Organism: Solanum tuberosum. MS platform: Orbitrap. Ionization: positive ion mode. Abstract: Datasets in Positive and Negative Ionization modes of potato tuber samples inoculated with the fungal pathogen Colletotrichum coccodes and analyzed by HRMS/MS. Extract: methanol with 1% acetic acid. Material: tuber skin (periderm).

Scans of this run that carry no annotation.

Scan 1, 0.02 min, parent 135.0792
83.0247 [3]; 84.0325 [12]; 93.0453 [100]; 94.0531 [86]; 135.0792 [63]

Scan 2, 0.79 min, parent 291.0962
121.0284 [6]; 123.0445 [11]; 139.0391 [88]; 273.0750 [6]; 291.0952 [100]

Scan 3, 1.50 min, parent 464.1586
103.0546 [12]; 131.0492 [100]; 163.0753 [53]

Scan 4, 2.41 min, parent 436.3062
56.0502 [7]; 58.9422 [5]; 70.9791 [6]; 71.0866 [8]; 97.1016 [10]; 100.1122 [6]; 125.0598 [12]; 125.0963 [6]; 142.0861 [15]; 189.1126 [9]; 273.1823 [6]; 436.3067 [100]

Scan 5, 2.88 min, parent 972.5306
86.0295 [4]; 98.0968 [15]; 109.1009 [4]; 852.5109 [34]; 972.5295 [100]

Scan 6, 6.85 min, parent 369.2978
51.9535 [5]; 217.2004 [7]; 226.8870 [7]; 369.2982 [100]
